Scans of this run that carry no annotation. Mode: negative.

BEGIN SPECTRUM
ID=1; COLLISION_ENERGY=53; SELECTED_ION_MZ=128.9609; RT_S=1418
mass/charge|Int.
58.8310|0.160
78.2326|0.195
81.5682|0.207
83.6609|0.160
84.9438|1.000
88.3589|0.200
91.3767|0.157
96.4098|0.179
117.5290|0.167
119.2259|0.205
END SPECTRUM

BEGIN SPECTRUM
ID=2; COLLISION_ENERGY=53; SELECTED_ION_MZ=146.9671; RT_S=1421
mass/charge|Int.
61.9883|1.000
END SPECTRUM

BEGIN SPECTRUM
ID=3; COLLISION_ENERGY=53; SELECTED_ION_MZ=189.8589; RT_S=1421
mass/charge|Int.
61.9884|1.000
89.9407|0.011
143.8422|0.016
143.8665|0.586
161.8771|0.408
174.8056|0.014
189.8591|0.085
END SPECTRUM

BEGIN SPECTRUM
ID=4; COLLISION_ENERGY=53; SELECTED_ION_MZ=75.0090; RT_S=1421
mass/charge|Int.
50.8651|0.083
51.4824|0.067
53.3077|0.071
64.6327|0.070
65.3805|0.075
75.0090|1.000
END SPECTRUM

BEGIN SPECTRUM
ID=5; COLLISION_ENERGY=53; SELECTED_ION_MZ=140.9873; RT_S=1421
mass/charge|Int.
83.0575|0.649
91.9885|1.000
94.2461|0.688
117.4575|0.680
120.0580|0.859
131.7063|0.749
END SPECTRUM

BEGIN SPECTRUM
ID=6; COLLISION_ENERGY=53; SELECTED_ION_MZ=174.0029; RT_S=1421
mass/charge|Int.
56.0822|0.072
61.9883|1.000
63.6381|0.089
69.7574|0.095
74.2633|0.077
86.0510|0.099
86.7233|0.080
131.6011|0.090
143.3121|0.090
162.2371|0.100
END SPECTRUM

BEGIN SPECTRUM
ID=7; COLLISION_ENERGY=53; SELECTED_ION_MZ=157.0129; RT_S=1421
mass/charge|Int.
54.0617|0.212
89.0250|1.000
91.9931|0.535
105.9561|0.308
122.1483|0.277
END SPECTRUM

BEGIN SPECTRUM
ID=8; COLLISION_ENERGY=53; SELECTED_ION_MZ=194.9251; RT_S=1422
mass/charge|Int.
63.8962|0.647
91.9880|0.739
91.9933|1.000
97.0326|0.655
END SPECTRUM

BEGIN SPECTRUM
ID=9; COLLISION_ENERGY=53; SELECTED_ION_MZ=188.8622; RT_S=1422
mass/charge|Int.
61.9882|1.000
67.0596|0.172
76.0472|0.199
91.9894|0.228
141.8688|0.205
142.8694|0.330
160.8802|0.266
END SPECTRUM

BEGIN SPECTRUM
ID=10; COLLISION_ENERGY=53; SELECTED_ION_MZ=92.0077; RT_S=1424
mass/charge|Int.
68.2344|0.989
74.7009|1.000
END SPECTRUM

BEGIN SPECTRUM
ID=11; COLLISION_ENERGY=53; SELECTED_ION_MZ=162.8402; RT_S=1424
mass/charge|Int.
53.6926|0.029
61.9883|0.152
66.8687|0.036
67.3370|0.032
67.4242|0.030
71.7977|0.031
86.5947|0.032
129.0379|0.039
131.8208|0.042
162.8406|1.000
END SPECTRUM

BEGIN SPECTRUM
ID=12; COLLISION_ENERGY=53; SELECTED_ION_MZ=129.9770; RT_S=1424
mass/charge|Int.
61.9883|1.000
86.0629|0.030
91.9900|0.049
125.1015|0.030
END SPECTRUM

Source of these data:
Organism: Mus musculus
Mass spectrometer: Thermo Q Exactive Orbitrap
Treatment: vehicle (saline)
Time: 4 h after injection
Material: duodenum intestinal content
Sample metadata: sample source: Intestinal content; treatment group: Vehicle; chromatography: HILIC; Merck SeQuant ZIC-HILIC (150 x 2.1 mm, 5 µm)
Title: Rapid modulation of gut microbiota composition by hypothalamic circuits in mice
